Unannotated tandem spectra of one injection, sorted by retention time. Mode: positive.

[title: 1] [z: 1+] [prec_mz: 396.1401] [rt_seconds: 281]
mz|Height
332.1712|333
334.1361|729
335.2245|349
336.1049|683
343.3205|393
350.1369|1183
352.2032|975
360.1453|1227
361.2274|881
364.1250|354
368.1615|494
378.1240|9999
379.0215|2270
386.9023|332

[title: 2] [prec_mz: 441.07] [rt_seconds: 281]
mz|Height
366.2823|501
377.0173|426
379.0176|788
380.1713|478
394.1771|714
395.1081|964
396.2655|684
397.2003|1296
403.9914|938
405.1527|1495
422.1019|4658
423.0403|9999
424.0069|2203
431.8172|555

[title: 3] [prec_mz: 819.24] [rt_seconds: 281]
mz|Height
365.1455|749
383.2741|1272
625.8180|790
661.2336|1567
688.0989|900
694.0475|861
737.1086|1141
765.7736|1182
775.3055|1202
783.2288|1848
784.3241|1021
800.4835|1546
801.2883|9999
802.3262|1687

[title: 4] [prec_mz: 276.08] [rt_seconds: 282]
mz|Height
174.0927|606
216.0970|1455
217.0233|1063
229.9235|2389
231.1445|823
232.0277|3708
232.9914|801
233.9937|615
239.9884|1012
248.1327|961
257.1057|1535
258.0462|9999
258.9780|2295
260.8775|652

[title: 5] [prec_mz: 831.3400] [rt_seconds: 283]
mz|Height
419.0104|1589
453.0099|1554
507.3510|2162
537.3514|1490
597.7213|2069
689.5618|2346
786.6783|3271
787.3856|2068
795.2080|1594
800.2120|1568
803.2502|1765
809.6087|2097
813.0289|9999
813.8699|8149

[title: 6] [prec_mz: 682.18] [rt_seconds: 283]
mz|Height
426.0886|863
461.1004|751
483.3380|748
549.2867|813
592.4182|763
620.2366|898
637.2284|3071
637.9271|1307
639.0366|793
645.0771|2505
646.2746|2068
663.1143|5454
664.1103|9999
665.0451|1810

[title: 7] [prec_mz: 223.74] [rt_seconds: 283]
mz|Height
148.0937|833
149.0282|1113
150.0416|1233
163.0542|986
164.0786|1205
164.9983|928
165.9502|831
177.0810|2614
178.0339|1466
179.0989|1250
195.0464|735
196.1476|736
205.1206|9999
206.0548|8881

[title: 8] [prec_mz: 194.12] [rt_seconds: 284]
mz|Height
109.8932|484
135.0440|1817
138.0099|1134
148.1775|1733
149.0387|9682
149.9410|397
152.0038|2141
152.9578|1101
159.0029|406
162.1092|518
166.0064|1918
170.9836|623
176.0051|9999
177.0090|2107

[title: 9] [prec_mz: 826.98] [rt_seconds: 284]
mz|Height
605.3569|2734
619.2947|1248
639.2046|2204
728.9731|1636
745.0530|1750
764.9696|1571
782.2943|7792
790.1118|1407
790.9686|1241
791.9716|1515
799.2311|1363
807.5058|1247
808.1445|7616
808.9859|9999

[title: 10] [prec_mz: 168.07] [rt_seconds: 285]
mz|Height
98.0772|853
108.0640|576
108.9058|325
110.0707|439
110.8726|435
111.9465|1037
121.9407|789
123.9661|560
125.9133|9999
127.0902|382
137.9601|643
140.0428|1116
149.9766|7333
150.9794|889

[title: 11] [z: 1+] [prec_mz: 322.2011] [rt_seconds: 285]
mz|Height
121.9341|532
123.0136|767
192.1208|1753
193.1677|2744
259.1755|414
261.0845|679
277.1077|1044
279.2026|1148
287.1037|656
292.1100|560
295.2324|978
304.1418|540
305.1194|9999
306.0658|1407

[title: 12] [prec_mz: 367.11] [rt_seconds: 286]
mz|Height
247.2144|442
305.1533|836
306.1574|618
307.1536|833
308.9285|786
320.2467|724
321.1360|1273
322.1896|783
323.0954|1131
324.3018|424
330.9703|868
348.2738|2734
349.0807|9999
350.0827|1666

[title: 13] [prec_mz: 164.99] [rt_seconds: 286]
mz|Height
83.1147|1080
103.1283|882
108.9646|2472
119.9477|1106
122.0505|889
122.9769|6954
124.0533|3158
125.0317|1825
135.0031|1075
136.9082|5498
138.0247|3952
146.9957|9999
148.0195|5540
150.0177|3900

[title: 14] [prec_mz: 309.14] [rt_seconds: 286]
mz|Height
234.9947|424
245.1194|346
247.1133|496
248.2300|527
249.1513|339
250.0269|451
263.1365|782
264.0391|437
265.2210|1278
273.0998|977
281.1351|423
290.1585|2080
291.1163|9999
292.0851|1835

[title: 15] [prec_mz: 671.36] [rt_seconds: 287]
mz|Height
393.1141|500
478.7854|444
590.3785|512
591.2537|490
606.9584|768
621.0804|396
626.2899|797
627.1104|1750
627.8322|428
635.1525|1359
648.2643|868
653.1110|9999
654.1679|3303
661.7685|523

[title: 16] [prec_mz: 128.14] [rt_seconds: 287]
mz|Height
71.9042|1337
81.9776|268
82.8805|3992
84.9160|506
85.9763|836
87.0675|322
99.0168|373
99.8912|1335
100.9246|1809
109.9359|1618
110.9759|9999

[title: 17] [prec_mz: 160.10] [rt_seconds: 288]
mz|Height
97.9736|2115
141.9027|9999

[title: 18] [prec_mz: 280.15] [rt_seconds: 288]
mz|Height
166.1114|619
212.1411|420
216.1425|408
218.1486|1295
220.2087|727
222.0161|641
234.1065|1390
235.1704|547
236.1239|1658
237.9893|414
244.0874|731
252.1485|720
262.1190|9999
263.1232|1835

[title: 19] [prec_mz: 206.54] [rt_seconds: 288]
mz|Height
146.0683|818
150.0019|1119
159.9508|1222
160.9759|2421
162.0395|1891
162.9385|2260
164.1228|2534
165.0285|1151
174.9468|1167
178.0066|1657
178.9344|1711
188.0520|9759
189.0301|9999
189.9444|1568

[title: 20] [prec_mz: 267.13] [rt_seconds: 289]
mz|Height
120.9503|512
166.0272|1241
179.1098|475
189.0845|498
193.0557|447
205.1721|620
207.0109|511
221.1052|1521
223.1838|861
231.1101|596
239.0743|674
249.1083|9999
250.1255|2131
267.1301|985

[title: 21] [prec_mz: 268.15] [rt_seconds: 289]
mz|Height
165.9962|310
168.1681|562
194.1097|643
204.1249|514
206.1263|399
208.1950|1553
222.0753|1590
223.1347|630
224.0011|889
225.9918|321
232.1285|1011
240.0207|461
250.0412|9999
251.0330|1504

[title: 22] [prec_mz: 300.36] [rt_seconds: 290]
mz|Height
219.9936|464
238.1203|643
239.9891|779
241.1799|391
254.1127|1317
255.0785|1104
256.0238|1391
256.9975|443
264.0281|1201
265.0542|688
268.0902|507
272.0863|527
282.0423|9999
283.0088|3842

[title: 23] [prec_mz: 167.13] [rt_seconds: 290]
mz|Height
84.0384|324
107.0014|308
111.0098|9999
120.9387|799
124.0841|240
124.9848|4440
125.9816|1033
138.9931|812
140.0505|2297
149.0136|2817
150.0558|1875

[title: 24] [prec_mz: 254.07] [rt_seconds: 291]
mz|Height
83.9823|873
101.9674|8300
130.0901|1272
147.9875|1326
161.9774|1639
179.9352|5380
194.0279|1232
207.9907|1296
209.0178|724
210.0702|705
211.9373|701
235.1464|5141
236.0636|9999
236.9550|1151

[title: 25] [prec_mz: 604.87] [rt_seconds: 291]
mz|Height
526.1129|675
540.9733|680
542.1255|492
543.0845|635
551.0751|1431
559.0613|917
560.1556|1822
561.2248|1704
568.0406|794
568.9348|3308
569.6310|676
586.0460|9999
587.1292|7738
588.2873|630

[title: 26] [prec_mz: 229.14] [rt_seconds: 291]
mz|Height
85.9045|532
115.9496|7778
128.8622|1371
142.1385|539
146.9064|2406
156.0754|1172
173.0278|502
183.1154|1174
183.9930|944
187.1629|719
192.9559|1407
200.9364|1158
211.0361|9999
212.0083|2389

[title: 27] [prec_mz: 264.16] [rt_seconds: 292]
mz|Height
200.1088|340
202.0146|475
203.1268|339
204.0842|760
205.1601|319
215.1184|1145
218.1409|1188
220.1211|1003
222.1954|438
232.0521|459
236.0982|532
246.1288|9999
247.0188|1124
264.1595|3337

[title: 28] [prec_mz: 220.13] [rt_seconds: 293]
mz|Height
134.1480|468
161.0542|504
162.0603|779
174.1570|1874
175.1848|771
176.0984|1243
177.0787|960
178.1797|2650
179.0133|436
192.0940|1524
202.0771|9999
203.1011|2033
205.0528|375
211.2264|730

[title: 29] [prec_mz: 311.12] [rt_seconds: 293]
mz|Height
237.0606|995
247.0512|371
249.0805|1384
251.0525|654
265.1537|909
266.0883|319
267.0142|1268
268.2920|281
274.9760|983
276.1638|287
278.9119|557
283.1364|501
293.0370|9999
294.0611|1976

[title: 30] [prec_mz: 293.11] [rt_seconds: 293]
mz|Height
180.0626|523
231.0129|795
232.0691|522
233.2167|395
247.1816|1038
248.0377|864
249.0773|1048
256.1298|382
257.1549|360
263.1115|369
265.0016|787
274.1406|4155
275.0503|9999
276.0820|1115

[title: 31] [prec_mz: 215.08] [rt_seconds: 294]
mz|Height
98.0239|284
154.0323|378
155.0666|1340
167.9311|2621
169.1073|516
170.1882|503
171.1359|900
173.0971|423
182.9896|374
187.0213|1448
196.1861|884
196.9874|2987
198.0787|573
199.9553|9999

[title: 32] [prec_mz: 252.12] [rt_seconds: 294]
mz|Height
164.0904|631
190.0647|233
192.0517|540
193.0121|331
206.0585|790
208.0863|451
216.0828|331
219.9858|265
224.0686|283
233.1428|889
234.0658|9999
235.0829|675

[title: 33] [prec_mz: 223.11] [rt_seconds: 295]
mz|Height
148.0343|1266
149.0662|489
149.9512|508
163.0501|824
164.1471|681
176.9699|1477
178.9996|365
179.9496|362
180.9841|355
192.9398|331
194.9885|547
204.0843|1198
205.0138|9999
206.0475|518

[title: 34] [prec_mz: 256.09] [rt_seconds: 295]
mz|Height
101.9979|5502
103.0939|884
138.1014|674
150.0015|9901
179.9247|815
181.9433|9999
196.0344|1251
210.0557|1183
224.2511|909
227.1145|659
228.1692|675
237.0543|4167
238.0768|8446
239.0968|1215

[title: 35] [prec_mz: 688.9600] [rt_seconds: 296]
mz|Height
325.0066|1025
587.1932|1152
599.1570|1039
625.0521|2297
626.0041|1277
627.1722|1051
643.4632|980
644.0632|1053
645.3572|812
652.8935|2644
656.0952|876
670.0845|8930
671.1228|9999
672.1714|1961

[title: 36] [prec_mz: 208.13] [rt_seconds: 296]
mz|Height
60.0168|264
102.9318|1377
106.9942|370
130.9650|9999
148.1217|316
149.0123|4155
152.1402|401
161.9440|628
164.1066|514
166.0226|719
167.0298|332
180.0748|1169
190.0553|3730
191.0810|868

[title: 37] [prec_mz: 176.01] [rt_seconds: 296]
mz|Height
88.9845|754
100.9101|500
101.9954|607
107.8957|547
116.0201|679
130.0199|6054
132.8779|569
134.0976|1200
148.1186|3879
158.0117|9999
159.0666|1112
161.2120|734
165.9048|1335
167.1531|2971

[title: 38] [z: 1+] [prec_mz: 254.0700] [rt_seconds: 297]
mz|Height
83.9528|882
101.9622|9999
102.9425|1335
130.0485|777
162.1084|1201
179.9550|3816
180.9916|1014
194.0715|904
211.0588|666
222.0906|1634
227.1271|802
236.1185|4733
237.0485|5839
238.1407|627

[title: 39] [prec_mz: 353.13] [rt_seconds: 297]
mz|Height
279.1664|379
289.2132|352
291.1101|1000
292.0365|410
293.1019|428
307.0104|1021
308.0755|994
309.1956|1066
317.0772|1335
321.0490|1305
334.1089|1549
335.0678|9999
336.1130|2474
343.9933|494

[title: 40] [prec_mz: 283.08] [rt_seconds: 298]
mz|Height
221.0256|448
222.0228|1333
223.1291|616
224.0889|383
236.0642|532
237.0872|1249
238.1330|1294
239.1672|1138
246.0437|439
247.0505|1090
255.0627|856
264.0992|3835
265.0566|9999
266.0478|1699

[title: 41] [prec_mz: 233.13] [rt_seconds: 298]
mz|Height
146.1355|740
173.1265|923
174.1001|799
175.1095|981
187.1965|2901
188.1101|1381
189.2266|2457
190.1845|739
191.1459|1655
205.2575|4256
214.0604|1098
215.1004|9999
216.0004|5661
223.9392|1827

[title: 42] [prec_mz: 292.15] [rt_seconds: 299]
mz|Height
202.0789|345
228.2553|374
230.0915|384
231.1111|236
232.1266|579
246.0822|946
247.1222|464
248.1403|991
256.0148|1062
257.0580|349
260.1748|285
264.0794|248
274.1518|9999
275.1028|1909

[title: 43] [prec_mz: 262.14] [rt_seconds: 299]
mz|Height
150.1133|770
188.0453|797
200.1904|939
202.0331|1009
216.1016|2273
217.0987|1261
218.1011|1715
219.0717|8432
219.9691|2195
226.1455|959
231.0449|1139
234.1516|1210
244.0850|9999
245.0963|4072

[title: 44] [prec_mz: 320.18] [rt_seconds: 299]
mz|Height
205.9865|4025
246.0352|480
248.1303|709
258.1340|958
260.0683|869
260.9655|475
274.1381|1611
275.1440|709
276.1224|1488
284.1005|967
292.1163|783
302.1237|9999
303.0214|3335
310.6692|620

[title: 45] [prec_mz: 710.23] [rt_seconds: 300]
mz|Height
265.3238|1805
575.4962|1326
584.1263|1190
627.1736|1000
627.8769|1300
630.2510|2276
636.4585|1672
666.1172|3967
674.1414|965
689.2375|1193
691.8150|9340
692.3985|9999
693.2967|2453
700.5612|1110

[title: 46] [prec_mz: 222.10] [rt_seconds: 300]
mz|Height
87.9460|956
101.9746|1666
129.9427|449
146.9275|459
148.0052|9999
162.0054|436
164.1464|864
176.0820|741
178.0301|659
179.9304|1623
194.1053|867
203.0804|1163
204.0676|6928
205.1303|799

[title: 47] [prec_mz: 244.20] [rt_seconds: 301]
mz|Height
124.0387|204
156.1709|202
168.2113|393
182.1373|430
184.0918|480
198.0746|682
199.0939|398
200.0367|482
208.1208|474
216.1902|401
226.0884|3630
227.0941|9999
235.1576|212

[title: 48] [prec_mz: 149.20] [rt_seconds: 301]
mz|Height
79.0178|1154
86.8970|758
93.0746|1668
103.1202|1471
104.9045|1420
106.0219|1530
108.0081|2897
119.0575|853
120.9298|6690
122.1088|1719
127.1368|1580
128.0004|741
130.9430|9999
132.1494|2977

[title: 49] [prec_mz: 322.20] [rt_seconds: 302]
mz|Height
192.2058|2055
208.0618|1715
236.1196|619
248.1411|624
260.1761|619
262.1266|638
276.1373|1367
277.0113|785
278.0978|1875
286.0851|1014
287.0441|477
294.1130|712
304.1226|9999
305.0609|4021

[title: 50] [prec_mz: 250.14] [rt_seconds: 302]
mz|Height
164.0953|632
176.0545|619
190.0291|1297
204.0192|2584
205.1777|700
206.0806|2348
207.1224|661
208.1418|738
218.1809|909
222.0687|997
231.2722|562
232.1233|9999
233.0728|2815
240.8204|572

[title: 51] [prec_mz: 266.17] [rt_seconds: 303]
mz|Height
174.0261|312
178.0380|356
204.1762|432
206.1303|651
208.2255|380
220.1307|1747
221.0808|310
222.1409|1843
224.0735|331
230.0939|713
234.0948|419
238.1775|481
248.0844|9999
248.9940|1886

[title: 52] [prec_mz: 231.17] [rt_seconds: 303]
mz|Height
71.9679|6280
132.0815|2708
167.0757|768
172.0837|857
185.1384|2749
186.1233|682
187.0485|699
189.0206|1889
195.1794|1261
201.1008|795
203.0372|3692
213.0708|9999
214.1930|1871
222.2363|1845

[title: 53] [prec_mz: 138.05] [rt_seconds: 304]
mz|Height
57.9524|212
67.8991|663
68.9389|972
83.9470|490
92.0851|423
95.0450|374
96.0327|9999
96.8991|3084
98.0758|1273
103.9191|282
109.9149|7387
111.0413|3445
120.0113|5565
120.9390|6302

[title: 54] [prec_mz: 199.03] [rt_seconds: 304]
mz|Height
80.8759|2383
82.9289|4420
85.9528|1325
95.0166|1376
96.9201|4444
107.0190|2165
111.0528|1390
121.0545|2206
153.1216|1906
158.0466|5225
171.0366|1630
180.2089|2637
181.0288|9999
181.9784|3515

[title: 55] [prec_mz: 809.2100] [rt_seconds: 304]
mz|Height
351.0570|3056
489.3097|2052
573.2299|2326
648.4339|2113
727.1765|2037
755.0523|4101
763.2085|5654
764.3141|2413
765.0963|7944
770.3563|6030
780.8524|2474
790.9781|9999
791.5022|5000
792.1699|2214

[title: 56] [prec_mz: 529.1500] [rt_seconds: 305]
mz|Height
457.1772|372
466.1155|718
467.3078|915
475.1680|456
475.8359|471
482.1331|428
482.9113|1722
484.1743|541
485.2266|1765
492.9922|2003
493.8514|620
510.1097|2812
511.0377|9999
511.9818|2314

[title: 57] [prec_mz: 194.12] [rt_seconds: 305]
mz|Height
147.9915|9999
148.9577|390
152.0224|201
152.8298|277
166.0779|236
176.0075|1721

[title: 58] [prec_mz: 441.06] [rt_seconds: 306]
mz|Height
361.2231|412
377.1275|882
379.0536|531
380.1858|359
381.0350|336
395.0213|1279
396.1837|1321
397.2141|1583
403.9889|414
405.0864|1377
422.0883|5497
423.1385|9999
424.0473|1963
431.3499|345

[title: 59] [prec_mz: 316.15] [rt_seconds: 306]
mz|Height
217.1281|308
241.0243|276
244.1356|361
254.1448|807
256.1082|579
270.0790|1448
271.0117|422
272.1308|801
280.0356|690
281.0655|519
284.0678|588
288.0789|549
298.0943|9999
299.1124|1578

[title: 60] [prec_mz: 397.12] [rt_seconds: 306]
mz|Height
322.2113|315
333.1186|302
335.1850|507
336.3450|355
337.0501|317
340.0586|334
351.1969|1149
352.2680|569
353.1417|1055
361.0627|1555
362.0977|482
378.2358|774
379.1026|9999
380.1417|1432

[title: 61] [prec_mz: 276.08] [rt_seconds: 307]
mz|Height
190.1866|757
204.0722|616
214.1288|757
216.0816|1111
217.1567|754
230.1165|1710
230.9993|582
232.2083|1882
244.1472|807
247.1854|659
248.0900|548
257.1043|1964
258.0800|9999
258.9809|1642

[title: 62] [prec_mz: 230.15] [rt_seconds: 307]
mz|Height
83.8860|1210
96.0396|930
96.9898|1211
111.9806|1499
113.9330|4798
125.9373|2182
152.0315|968
153.0294|943
170.0541|1985
187.9929|1278
194.1674|2023
195.1032|773
211.9871|9999
212.9986|2293

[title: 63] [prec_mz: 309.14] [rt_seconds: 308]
mz|Height
179.1138|359
208.0765|361
247.0753|798
248.1398|629
249.0523|492
263.0937|1090
264.0474|763
265.2075|1560
273.1037|756
281.0661|506
290.1999|1787
291.1187|9999
292.0992|2447
300.3336|366

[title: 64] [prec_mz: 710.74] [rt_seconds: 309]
mz|Height
370.1237|1033
394.1461|1020
574.0374|1144
607.3331|1197
637.2219|975
648.3903|1926
653.3018|1001
666.0493|1688
667.1934|2837
674.2614|2695
675.2460|3410
688.4225|918
692.1733|9999
692.9846|9701

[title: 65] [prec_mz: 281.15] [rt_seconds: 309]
mz|Height
165.0955|397
193.0293|995
219.1063|655
221.0698|752
222.1340|435
235.0996|1257
236.1210|424
237.1671|1131
245.0149|997
249.1944|414
253.0672|571
262.2041|733
263.0660|9999
264.0740|1704

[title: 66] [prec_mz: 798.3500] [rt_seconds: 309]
mz|Height
367.8890|1102
398.0230|1159
409.9920|975
523.2488|1151
585.5079|1527
718.2940|2619
722.0553|909
735.6743|891
745.0334|1294
754.2141|1756
762.4614|1795
763.0046|756
766.3106|1468
780.0756|9999

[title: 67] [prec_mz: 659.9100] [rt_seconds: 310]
mz|Height
426.0196|990
551.3996|1236
571.3864|1496
597.2441|1092
614.0133|2075
615.2812|3642
616.0613|1179
623.1314|1421
624.2058|2323
624.9354|1361
631.3441|1323
641.1855|9999
642.0721|6967
642.6662|1141

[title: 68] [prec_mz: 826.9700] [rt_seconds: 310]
mz|Height
273.9715|2069
329.0640|1661
564.5760|1643
633.6945|2252
636.5793|1821
659.8498|1433
694.4650|1369
697.0423|1583
739.4232|2636
764.3169|3530
783.2469|1932
791.1716|2495
808.1616|8070
809.1130|9999

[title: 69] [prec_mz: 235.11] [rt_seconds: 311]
mz|Height
174.1382|449
175.0550|573
178.9839|1204
189.0811|740
190.1051|352
190.9892|1061
192.1055|248
193.0305|454
199.0393|201
206.9771|688
217.0120|9999
218.1467|890
226.1906|245

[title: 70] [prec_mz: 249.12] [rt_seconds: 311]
mz|Height
177.0899|269
188.1883|212
203.1199|888
204.1484|475
205.1103|862
206.2001|306
207.1919|601
217.1298|368
221.1146|647
230.1149|770
231.1193|9999
232.1817|800

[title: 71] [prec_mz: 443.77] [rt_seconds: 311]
mz|Height
381.2960|732
389.0995|488
397.0756|1428
397.9718|953
399.1634|1009
400.2191|1276
407.0948|1611
408.0831|1653
409.0258|1656
411.2089|432
415.3833|489
425.0005|9999
426.2127|8114
427.1204|1958

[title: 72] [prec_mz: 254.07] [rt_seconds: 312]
mz|Height
83.9548|1198
101.9644|9999
129.9951|815
147.9603|793
161.9401|1052
179.9907|4597
194.1683|997
208.0446|1048
209.0354|720
210.1155|638
212.0799|842
235.1378|2614
236.0321|8031
237.1259|970

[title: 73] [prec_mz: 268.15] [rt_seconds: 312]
mz|Height
166.0847|577
180.0486|665
182.1024|431
193.9679|1064
196.0147|366
198.1480|319
208.0424|889
212.0669|615
222.0055|1333
224.0745|1092
232.0062|987
240.1260|555
250.1163|9999
251.0070|954

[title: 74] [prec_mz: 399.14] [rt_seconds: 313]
mz|Height
319.1786|292
321.0779|350
337.0419|393
338.2955|562
353.1455|1520
353.9826|713
355.2188|1230
356.0913|441
363.2679|965
364.2462|441
371.1626|511
380.3343|524
381.0741|9999
382.1104|2121

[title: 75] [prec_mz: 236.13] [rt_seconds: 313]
mz|Height
166.0453|402
176.0238|330
177.1391|492
178.1031|781
180.0037|596
190.0714|1394
191.1367|466
192.0208|1365
194.0308|585
204.0677|450
206.1269|329
208.1538|376
218.1074|9999
219.1606|1315

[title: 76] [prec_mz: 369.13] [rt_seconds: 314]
mz|Height
290.0921|668
305.1284|375
307.0960|328
308.1469|2201
309.0858|463
322.1083|424
323.1237|1019
324.1259|770
325.2013|635
333.0660|1079
334.0399|378
350.1976|2527
351.0608|9999
352.1067|2209

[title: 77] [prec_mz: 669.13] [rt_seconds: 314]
mz|Height
422.9941|700
431.2238|802
550.5554|663
563.7333|643
591.1256|626
619.3868|568
622.8392|749
625.1581|1493
633.1467|831
641.4957|538
650.1552|3520
651.0942|9999
651.9811|543
660.3626|531

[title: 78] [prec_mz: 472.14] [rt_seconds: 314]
mz|Height
392.1901|576
409.1807|839
418.1723|721
426.1576|1012
427.1283|1407
428.2075|1078
429.1222|638
435.0576|659
435.9586|1595
436.9742|1756
453.0863|5258
454.1418|9999
455.0678|3425
462.5010|691

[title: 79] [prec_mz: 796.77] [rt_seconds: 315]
mz|Height
339.0252|954
444.1364|1052
587.3605|723
633.3848|729
645.8587|2215
650.0736|825
693.4108|773
716.7956|772
725.3410|1207
734.1769|1401
752.1925|2069
762.3765|994
778.1479|9999
778.9540|1745

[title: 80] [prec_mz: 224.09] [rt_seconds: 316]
mz|Height
101.9889|3337
147.9839|6694
149.0199|4194
150.0198|9999
163.1268|984
164.9191|890
178.0539|1700
179.0324|928
180.0195|953
182.0109|1114
196.0169|1252
205.0792|3442
205.9737|9267
207.0847|1141

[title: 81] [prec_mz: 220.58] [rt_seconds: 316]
mz|Height
136.0670|465
161.1699|718
164.1422|388
174.0701|740
175.1303|928
176.1776|528
177.0299|512
177.9933|612
179.1109|467
190.9761|402
193.0763|412
202.0825|2257
203.0355|9999
204.1225|471

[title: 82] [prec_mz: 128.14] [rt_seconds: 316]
mz|Height
71.8808|1516
73.9845|422
82.9109|2304
85.0795|335
85.9834|1454
99.9574|953
100.9121|1288
109.9438|1376
110.9499|9999

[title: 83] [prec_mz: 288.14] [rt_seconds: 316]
mz|Height
138.0652|532
151.1557|861
168.1234|5971
226.0774|402
228.1499|635
234.1368|1916
241.9962|683
243.1453|359
243.9156|1260
252.1437|4677
269.2037|428
270.0400|9999
271.0082|1101
288.1415|2822

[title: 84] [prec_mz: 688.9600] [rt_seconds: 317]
mz|Height
370.2601|906
404.2387|692
590.0021|1113
625.2754|760
628.2165|1149
635.3047|1265
644.2795|1998
651.9576|1792
652.7121|1965
661.2918|857
669.6844|1351
670.2047|5820
671.0893|9999
672.0361|810

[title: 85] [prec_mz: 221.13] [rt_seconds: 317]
mz|Height
160.9827|220
165.0050|207
175.0104|603
177.0222|538
179.0756|529
193.1303|258
202.1514|348
203.0991|9999
204.0320|614

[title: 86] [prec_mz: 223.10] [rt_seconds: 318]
mz|Height
72.9145|560
101.9815|2990
103.0238|912
129.9116|559
148.0082|9999
148.9698|3249
162.0723|590
162.9820|1088
164.0656|597
177.0499|804
180.0138|741
204.0722|2961
205.0759|3779
206.0788|753

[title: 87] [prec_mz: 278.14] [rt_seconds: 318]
mz|Height
174.0735|991
205.0254|492
214.1720|551
216.0553|708
218.1331|1276
232.0682|2132
233.1808|738
234.1520|1948
235.0969|500
236.1362|929
242.1040|716
250.1871|1153
260.0932|9999
261.0960|1854

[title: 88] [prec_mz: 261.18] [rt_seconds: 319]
mz|Height
132.0459|8359
156.0774|9999
176.0768|671
201.0405|749
203.0211|631
205.0911|716
215.0502|3171
216.2139|1300
217.1376|1460
218.1636|830
219.0410|9408
233.0556|1942
243.0907|8661
244.0612|3381

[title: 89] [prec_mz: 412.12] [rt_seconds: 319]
mz|Height
332.1749|361
348.1229|422
350.2167|912
351.1160|518
352.2175|774
366.1189|1227
367.1371|721
368.1149|1411
376.1621|1391
377.1306|532
393.1961|1365
394.1102|9999
395.1214|2788
403.7456|378

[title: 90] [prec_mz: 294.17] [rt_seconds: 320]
mz|Height
207.1792|362
230.0643|1217
232.1246|836
233.1433|326
234.2006|561
235.0688|575
248.0927|1217
249.0758|873
250.1646|1544
258.1391|793
266.1436|432
275.1872|343
276.1065|9999
277.0981|2254

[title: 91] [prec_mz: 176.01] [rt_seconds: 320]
mz|Height
89.9744|435
97.9277|492
129.8680|2671
131.0842|1147
132.0065|629
133.1081|1160
134.0958|1050
138.1261|662
146.1033|637
147.0136|435
148.0599|2485
157.0227|613
157.9864|9999
158.9858|1498

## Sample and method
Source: Spheciospongia vesparium
MS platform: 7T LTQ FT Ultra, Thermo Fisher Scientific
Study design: Dissolved organic matter in reef seawater was profiled to test how sponge metabolism changes its composition. Seawater entering (inhalant) and exiting (exhalent) two Caribbean sponge species was compared with off reef seawater.
Sample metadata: method: reverse phase LC, positive ESI, FT-ICR; setting: near-shore hard bottom reef; treatment: exhalent seawater; material: seawater dissolved organic matter extract
Dataset: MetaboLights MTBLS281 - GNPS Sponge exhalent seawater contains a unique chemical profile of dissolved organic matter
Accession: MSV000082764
